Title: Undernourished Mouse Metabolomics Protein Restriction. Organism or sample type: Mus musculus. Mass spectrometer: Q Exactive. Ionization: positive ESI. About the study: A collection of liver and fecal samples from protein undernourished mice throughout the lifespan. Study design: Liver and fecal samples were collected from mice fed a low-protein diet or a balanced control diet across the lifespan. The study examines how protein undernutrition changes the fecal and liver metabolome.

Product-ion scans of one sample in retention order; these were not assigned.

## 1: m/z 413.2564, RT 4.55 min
[55.056, 4.9]
[83.088, 8.3]
[107.052, 23.1]
[108.084, 4.4]
[122.100, 84.0]
[126.095, 6.8]
[164.112, 14.1]
[182.123, 100.0]
[247.188, 20.7]
[289.199, 6.2]
[307.211, 78.4]
[413.255, 21.0]

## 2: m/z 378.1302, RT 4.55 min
[55.056, 11.7]
[67.056, 20.0]
[72.083, 19.8]
[79.057, 23.0]
[81.072, 20.5]
[91.057, 13.8]
[95.088, 12.6]
[97.068, 27.4]
[99.047, 13.0]
[109.104, 11.9]
[120.084, 45.5]
[123.084, 11.9]
[135.048, 16.7]
[147.048, 100.0]
[163.044, 83.2]
[181.055, 37.1]
[189.060, 27.0]
[191.040, 22.8]
[219.155, 13.5]
[255.073, 12.7]
[307.200, 12.6]
[343.093, 14.4]

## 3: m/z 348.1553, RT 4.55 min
[107.053, 9.5]
[109.068, 5.0]
[207.087, 6.3]
[221.103, 17.1]
[225.097, 16.5]
[249.098, 24.1]
[267.110, 46.6]
[277.094, 6.1]
[295.105, 100.0]
[313.116, 18.8]

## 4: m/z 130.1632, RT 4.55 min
[57.072, 9.6]
[67.056, 2.5]
[70.067, 2.5]
[74.026, 17.2]
[74.099, 17.4]
[78.001, 4.9]
[84.047, 4.6]
[84.083, 5.7]
[85.067, 3.3]
[87.007, 16.5]
[88.115, 50.6]
[89.942, 3.2]
[107.953, 2.2]
[113.967, 4.0]
[130.163, 100.0]

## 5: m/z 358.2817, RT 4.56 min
[86.099, 100.0]
[137.064, 4.0]
[199.186, 31.6]
[227.182, 25.0]

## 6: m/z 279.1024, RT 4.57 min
[57.072, 2.7]
[121.032, 2.0]
[149.028, 49.3]
[172.016, 2.0]
[173.057, 4.1]
[201.052, 30.9]
[219.064, 35.8]
[279.102, 100.0]

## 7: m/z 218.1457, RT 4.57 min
[55.936, 4.3]
[67.056, 7.3]
[95.088, 10.3]
[101.908, 5.0]
[109.104, 41.5]
[113.063, 72.9]
[117.001, 5.0]
[137.100, 39.7]
[146.008, 5.6]
[155.111, 44.4]
[165.096, 18.1]
[174.107, 4.6]
[176.977, 7.7]
[183.107, 26.9]
[201.118, 100.0]

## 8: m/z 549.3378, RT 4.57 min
[93.073, 12.8]
[95.088, 16.7]
[105.073, 16.7]
[126.026, 100.0]
[157.106, 25.2]
[159.121, 16.0]
[169.106, 15.8]
[183.123, 18.1]
[197.138, 19.0]
[208.069, 15.6]
[209.138, 28.0]
[223.155, 16.2]
[225.171, 15.2]
[227.150, 16.0]
[235.155, 20.7]
[253.167, 13.4]
[317.234, 33.0]
[335.247, 60.9]
[460.265, 83.7]
[478.276, 99.2]
[496.288, 88.6]
[514.300, 19.7]

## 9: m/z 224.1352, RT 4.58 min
[58.067, 14.2]
[59.051, 3.9]
[60.083, 8.0]
[73.067, 4.0]
[77.041, 2.7]
[79.057, 26.4]
[91.057, 16.7]
[93.073, 67.4]
[95.052, 4.4]
[113.967, 4.3]
[119.053, 7.3]
[121.068, 27.1]
[155.979, 3.6]
[159.974, 3.2]
[165.060, 36.6]
[200.978, 2.8]
[224.135, 100.0]

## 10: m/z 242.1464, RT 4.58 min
[55.056, 5.7]
[69.036, 18.9]
[83.052, 90.9]
[139.116, 85.1]
[140.075, 6.1]
[167.112, 100.0]
[168.071, 6.1]

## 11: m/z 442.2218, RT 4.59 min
[119.053, 11.8]
[147.048, 100.0]
[309.106, 14.0]

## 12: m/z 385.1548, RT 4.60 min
[120.084, 5.5]
[124.079, 26.1]
[138.096, 7.6]
[180.107, 100.0]
[303.179, 36.7]

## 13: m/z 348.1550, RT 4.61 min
[107.052, 7.6]
[207.086, 5.4]
[221.103, 12.5]
[225.098, 11.7]
[249.098, 18.5]
[267.109, 36.7]
[277.094, 4.8]
[295.105, 100.0]
[313.116, 16.7]

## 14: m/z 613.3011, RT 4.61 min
[81.072, 11.4]
[93.073, 10.6]
[95.088, 9.0]
[105.073, 9.8]
[107.089, 10.0]
[119.089, 10.4]
[126.026, 73.0]
[133.105, 8.8]
[157.106, 14.7]
[159.121, 15.0]
[185.138, 9.1]
[199.154, 11.5]
[208.070, 12.7]
[209.139, 23.6]
[213.171, 10.2]
[227.150, 16.6]
[319.250, 21.4]
[337.262, 31.4]
[462.281, 100.0]
[480.292, 52.9]
[498.303, 38.3]
[516.314, 15.3]

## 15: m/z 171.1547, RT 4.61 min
[55.056, 32.3]
[69.072, 4.9]
[72.047, 100.0]
[83.088, 33.4]
[89.074, 77.3]
[89.943, 11.2]
[93.073, 11.5]
[97.104, 4.6]
[107.953, 6.4]
[111.084, 21.2]
[125.100, 13.0]
[125.965, 4.7]
[130.970, 10.6]
[148.982, 17.8]
[171.154, 88.7]

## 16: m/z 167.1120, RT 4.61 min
[55.056, 4.3]
[69.036, 21.9]
[79.057, 8.8]
[81.036, 15.2]
[81.072, 8.1]
[82.079, 4.0]
[83.052, 100.0]
[84.962, 28.3]
[93.073, 8.8]
[95.053, 4.8]
[107.089, 22.1]
[109.068, 21.5]
[121.068, 7.2]
[121.105, 14.7]
[123.084, 4.3]
[125.100, 9.6]
[139.116, 50.3]
[149.101, 9.4]
[167.111, 12.9]

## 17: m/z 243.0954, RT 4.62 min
[55.056, 4.9]
[69.036, 14.9]
[70.039, 3.2]
[83.052, 68.7]
[84.055, 20.3]
[111.047, 4.1]
[137.100, 3.7]
[139.116, 44.2]
[140.075, 3.5]
[140.119, 25.7]
[145.081, 6.3]
[161.101, 5.8]
[167.112, 44.1]
[168.115, 38.5]
[170.076, 3.8]
[172.092, 38.8]
[179.112, 3.4]
[198.072, 14.0]
[200.088, 5.3]
[207.109, 3.2]
[216.083, 22.0]
[243.095, 100.0]

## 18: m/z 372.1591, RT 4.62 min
[95.088, 5.8]
[123.084, 10.9]
[126.026, 10.8]
[151.080, 100.0]
[229.129, 4.5]
[234.087, 5.3]
[247.140, 13.4]
[372.158, 10.8]

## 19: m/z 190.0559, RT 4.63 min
[116.053, 10.5]
[144.049, 16.9]
[162.060, 100.0]
[190.056, 56.6]

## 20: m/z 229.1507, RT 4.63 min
[67.056, 15.3]
[69.072, 10.1]
[79.057, 9.2]
[81.072, 43.4]
[91.057, 23.2]
[93.073, 6.9]
[95.088, 9.9]
[97.068, 9.3]
[105.073, 23.0]
[107.089, 7.4]
[109.068, 9.6]
[119.089, 22.7]
[121.105, 16.0]
[123.121, 23.2]
[129.073, 8.7]
[133.105, 7.4]
[147.121, 74.3]
[157.106, 16.8]
[165.133, 29.6]
[175.117, 17.6]
[193.128, 7.4]
[229.150, 100.0]

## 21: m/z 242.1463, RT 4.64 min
[55.056, 4.4]
[69.036, 17.3]
[83.052, 92.2]
[139.116, 81.8]
[140.075, 7.5]
[167.112, 100.0]
[168.071, 4.7]

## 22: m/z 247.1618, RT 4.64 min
[67.056, 13.0]
[69.072, 9.4]
[79.057, 5.5]
[81.072, 31.0]
[91.057, 15.9]
[93.073, 6.1]
[95.088, 7.1]
[97.068, 8.0]
[105.073, 18.4]
[107.089, 6.6]
[119.089, 20.2]
[121.105, 8.6]
[123.120, 12.9]
[129.074, 5.3]
[133.105, 5.1]
[147.121, 55.5]
[157.106, 14.5]
[165.132, 20.3]
[175.117, 18.2]
[193.128, 11.9]
[211.139, 6.0]
[229.150, 100.0]

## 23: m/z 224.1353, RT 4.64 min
[58.067, 14.4]
[59.051, 5.5]
[60.083, 9.1]
[71.051, 15.2]
[73.067, 31.9]
[77.041, 4.4]
[79.057, 25.8]
[91.057, 18.3]
[93.073, 68.9]
[95.052, 5.2]
[99.047, 5.4]
[105.048, 3.4]
[113.967, 5.2]
[119.053, 10.4]
[121.068, 22.0]
[126.026, 20.7]
[131.110, 4.5]
[155.979, 3.7]
[159.974, 4.9]
[165.060, 36.5]
[206.055, 3.8]
[224.135, 100.0]

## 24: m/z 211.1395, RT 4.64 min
[55.020, 17.3]
[55.056, 14.1]
[67.056, 36.6]
[69.072, 18.5]
[79.057, 27.8]
[81.072, 84.0]
[91.057, 48.6]
[93.073, 19.8]
[95.088, 16.7]
[97.068, 13.8]
[105.073, 42.2]
[107.089, 27.6]
[109.068, 12.8]
[119.089, 50.5]
[121.105, 26.6]
[123.121, 32.2]
[133.105, 17.8]
[147.121, 100.0]
[157.106, 28.1]
[165.132, 26.0]
[175.117, 35.9]
[193.129, 17.4]

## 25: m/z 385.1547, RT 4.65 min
[120.084, 5.3]
[124.079, 25.2]
[138.096, 7.4]
[180.107, 100.0]
[303.179, 41.8]

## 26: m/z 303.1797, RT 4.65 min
[96.084, 4.5]
[120.084, 9.6]
[121.092, 5.6]
[124.079, 31.6]
[138.096, 7.9]
[180.107, 100.0]
[243.156, 4.1]
[303.179, 13.2]

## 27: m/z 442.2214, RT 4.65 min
[119.053, 12.8]
[147.048, 100.0]
[309.106, 25.1]

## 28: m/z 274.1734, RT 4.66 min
[81.072, 15.6]
[95.088, 12.9]
[101.063, 51.2]
[109.068, 14.3]
[111.047, 40.4]
[111.084, 54.5]
[113.063, 92.1]
[119.089, 12.3]
[123.120, 20.5]
[147.121, 17.9]
[151.116, 32.7]
[169.128, 25.9]
[175.117, 30.5]
[193.128, 55.6]
[203.113, 12.8]
[211.139, 50.0]
[212.171, 56.9]
[221.124, 45.7]
[229.198, 28.7]
[239.135, 100.0]
[257.146, 57.1]
[274.172, 18.3]

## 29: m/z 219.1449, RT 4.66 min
[91.057, 4.2]
[107.052, 9.1]
[121.069, 19.6]
[123.048, 5.5]
[131.089, 5.4]
[135.048, 10.7]
[135.084, 6.7]
[149.064, 14.2]
[149.101, 9.3]
[163.080, 16.4]
[164.088, 32.0]
[177.096, 100.0]
[191.112, 5.8]
[219.144, 63.6]

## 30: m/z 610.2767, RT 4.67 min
[70.067, 8.8]
[94.068, 17.1]
[107.053, 30.6]
[108.084, 8.5]
[115.945, 6.2]
[120.084, 9.7]
[122.100, 7.1]
[136.080, 23.3]
[138.095, 21.3]
[148.080, 10.8]
[200.113, 25.5]
[212.113, 18.2]
[226.129, 14.9]
[242.124, 10.7]
[254.125, 25.6]
[261.098, 22.2]
[306.155, 9.6]
[367.144, 15.1]
[379.143, 95.8]
[444.892, 7.3]
[473.188, 100.0]
[492.990, 6.3]
